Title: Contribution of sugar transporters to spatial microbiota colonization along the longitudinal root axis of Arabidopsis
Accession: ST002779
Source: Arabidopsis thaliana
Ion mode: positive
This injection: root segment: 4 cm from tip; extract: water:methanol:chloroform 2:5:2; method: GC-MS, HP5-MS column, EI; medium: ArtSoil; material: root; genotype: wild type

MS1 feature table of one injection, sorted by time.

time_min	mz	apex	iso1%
17.89	285.275	6.3e3	18
17.89	61.026	2.8e3	-
17.93	387.136	8.6e3	34
17.93	315.097	3.2e3	28
17.99	129.054	7.2e3	-
17.99	111.043	3.2e3	-
18.05	292.127	3.8e3	-
18.06	292.130	3.7e3	-
18.06	305.133	2.8e3	28
18.06	375.140	2.5e3	-
18.06	217.099	1.0e4	-
18.06	204.096	6.9e3	24
18.06	129.069	2.2e3	-
18.07	239.175	2.2e3	-
18.08	131.070	2.3e3	-
18.12	209.024	4.3e3	17
18.12	534.962	3.4e3	43
18.12	117.032	3.1e3	-
18.12	295.096	1.8e4	29
18.12	415.029	1.4e4	41
18.12	266.997	1.2e4	-
18.12	400.980	1.2e4	36
18.12	369.114	8.3e3	37
18.12	324.984	8.3e3	-
18.12	265.021	5.6e3	27
18.12	474.996	4.9e3	-
18.12	460.948	4.9e3	46
18.12	133.042	4.3e3	-
18.12	279.066	4.1e3	-
18.12	458.965	4.1e3	42
18.12	339.031	4.0e3	35
18.12	327.963	3.5e3	-
18.12	534.967	3.3e3	45
18.12	299.061	3.1e3	-
18.12	507.093	2.9e3	33
18.12	475.996	2.7e3	-
18.12	225.041	2.5e3	-
18.12	217.102	1.8e4	23
18.12	191.087	1.7e4	18
18.12	331.150	1.5e4	36
18.12	326.965	9.2e3	-
18.12	324.982	7.8e3	36
18.12	208.029	6.7e3	-
18.12	259.112	6.6e3	-
18.12	205.098	5.6e3	-
18.12	398.999	5.5e3	38
18.12	421.199	4.4e3	38
18.12	103.055	4.1e3	14
18.12	489.050	3.6e3	52
18.12	267.996	3.0e3	-
18.12	97.026	2.8e3	-
18.12	268.992	2.7e3	-
18.12	145.082	2.3e3	-
18.13	319.150	5.2e3	28
18.13	307.149	4.3e3	-
18.13	305.135	3.8e3	-
18.13	262.122	3.7e3	24
18.13	89.039	2.4e3	-
18.13	189.070	2.3e3	-
18.13	204.095	8.5e3	-
18.13	169.065	2.5e3	-
18.13	91.052	4.0e3	14
18.15	217.095	5.9e3	-
18.21	78.024	4.8e3	-
18.25	117.035	3.9e3	13
18.29	217.100	1.1e4	24
18.29	191.088	5.4e3	22
18.29	331.151	5.0e3	34
18.29	319.152	3.2e3	-
18.29	262.123	2.8e3	-
18.29	204.095	3.4e3	-
18.29	307.152	2.7e3	33
18.29	259.112	2.3e3	-
18.34	331.150	4.0e3	-
18.34	319.150	2.9e3	-
18.34	259.111	2.6e3	24
18.34	191.087	4.9e3	-
18.34	103.054	3.2e3	-
18.35	78.027	4.7e3	-
18.36	218.102	2.8e3	-
18.37	361.161	1.1e4	32
18.37	217.099	1.0e4	-
18.37	182.072	7.4e3	-
18.37	169.065	6.7e3	17
18.37	183.079	4.6e3	-
18.37	283.110	3.0e3	28
18.37	271.111	2.3e3	25
18.37	189.073	2.3e3	-
18.41	217.092	6.3e3	-
18.41	197.059	3.4e3	22
18.41	331.150	3.1e3	-
18.43	389.120	4.8e3	35
18.43	315.095	1.7e4	26
18.43	299.065	1.4e4	22
18.43	387.133	9.5e3	40
18.43	191.087	4.1e3	19
18.44	127.022	2.7e3	-
18.46	217.099	1.5e4	24
18.46	105.031	7.5e3	10
18.52	208.029	2.3e3	-
